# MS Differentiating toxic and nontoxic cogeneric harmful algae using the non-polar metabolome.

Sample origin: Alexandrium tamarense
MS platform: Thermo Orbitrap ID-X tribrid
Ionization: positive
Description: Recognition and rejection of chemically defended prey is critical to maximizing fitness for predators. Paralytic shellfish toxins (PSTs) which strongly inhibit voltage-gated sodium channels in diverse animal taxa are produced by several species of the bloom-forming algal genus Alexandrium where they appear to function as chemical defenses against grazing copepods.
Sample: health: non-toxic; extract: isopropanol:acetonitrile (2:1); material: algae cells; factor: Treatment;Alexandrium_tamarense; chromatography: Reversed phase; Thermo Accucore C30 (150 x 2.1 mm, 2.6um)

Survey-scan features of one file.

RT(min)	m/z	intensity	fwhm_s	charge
3.36	652.494	1.7e6	3	1
3.36	745.487	1.1e6	3	1
3.36	928.599	5.9e5	3	1
3.36	930.667	4.2e5	3	-
3.37	536.588	5.6e5	3	1
3.37	824.646	5.1e5	4	1
3.37	768.563	2.9e5	2	-
3.38	836.604	1.4e6	3	1
3.38	814.583	5.0e5	4	1
3.39	811.497	2.7e6	4	1
3.39	1068.668	7.2e5	4	1
3.39	834.573	6.9e5	4	1
3.39	833.479	6.6e5	5	1
3.39	954.615	6.3e5	5	1
3.39	712.573	4.3e5	4	1
3.39	1595.049	4.2e5	2	1
3.39	754.619	3.7e5	5	1
3.39	684.541	3.6e5	6	1
3.39	768.635	2.9e5	4	1
3.40	470.504	2.0e6	4	1
3.40	562.504	1.4e6	4	1
3.40	880.928	1.3e6	4	1
3.40	1212.213	9.6e5	3	1
3.40	539.428	8.1e5	4	1
3.40	604.551	7.8e5	4	1
3.40	1185.923	5.3e5	3	1
3.40	652.551	4.1e5	6	-
3.40	512.551	3.2e5	4	-
3.40	589.483	3.2e5	5	1
3.40	618.567	3.0e5	4	-
3.40	895.947	2.6e5	3	-
3.41	441.453	2.3e6	5	1
3.41	815.805	1.9e6	4	1
3.41	854.584	1.6e6	4	-
3.41	977.839	4.1e5	3	1
3.41	481.467	3.3e5	3	1
3.41	581.431	3.0e5	4	1
3.42	809.674	3.1e5	4	1
3.43	748.572	2.6e6	6	1
3.43	787.693	1.2e6	6	-
3.43	455.468	6.0e5	4	1
3.43	758.557	4.0e5	6	1
3.43	859.539	3.8e5	5	-
3.43	766.547	3.8e5	3	-
3.43	835.641	3.5e5	4	1
3.43	629.475	3.1e5	6	1
3.44	1256.736	1.3e6	4	1
3.44	576.483	4.8e5	4	1
3.44	616.461	4.3e5	4	1
3.44	416.373	3.1e5	9	1
3.45	832.557	1.3e6	4	1
3.45	413.266	3.8e5	7	-
3.45	492.405	3.7e5	8	1
3.45	954.703	3.6e5	4	1
3.45	406.217	3.3e5	11	-
3.46	631.433	1.0e6	3	1
3.46	814.619	1.0e6	3	-
3.46	436.342	9.4e5	4	1
3.46	780.620	8.9e5	3	1
3.46	871.533	6.6e5	3	1
3.46	478.389	5.0e5	8	-
3.46	650.536	4.2e5	7	1
3.46	670.504	3.6e5	4	1
3.46	794.541	3.4e5	4	-
3.47	780.599	1.9e6	3	1
3.47	642.473	3.7e5	4	-
3.47	655.433	3.6e5	4	-
3.48	866.578	2.7e6	4	1
3.48	654.509	2.6e6	4	1
3.48	1164.723	4.5e5	4	1
3.48	894.609	4.0e5	3	1
3.48	620.525	3.2e5	4	-
3.48	923.553	3.0e5	3	-
3.49	724.573	7.2e5	4	1
3.49	609.451	5.7e5	4	1
3.49	744.520	5.1e5	4	1
3.49	788.536	4.1e5	4	-
3.49	923.680	4.0e5	5	-
3.49	605.478	3.8e5	5	1
3.49	869.621	3.4e5	4	-
3.49	634.455	3.1e5	3	-
3.49	646.504	2.6e5	4	-
3.50	391.284	1.5e6	15	1
3.50	884.555	1.2e6	7	1
3.50	899.672	1.1e6	4	1
3.50	854.602	7.2e5	4	1
3.50	943.662	7.2e5	4	1
3.50	633.451	4.3e5	3	-
3.50	988.687	3.5e5	6	1
3.50	810.573	3.3e5	4	-
3.50	938.672	3.2e5	5	1
3.50	615.441	2.8e5	3	-
3.50	591.441	2.7e5	4	-
3.51	1568.041	1.9e6	4	1
3.51	638.478	1.0e6	4	1
3.51	690.531	6.0e5	4	1
3.51	912.655	4.4e5	5	1
3.51	1976.826	3.4e5	3	2
3.51	313.274	3.2e5	6	-
3.51	1589.075	2.8e5	3	-
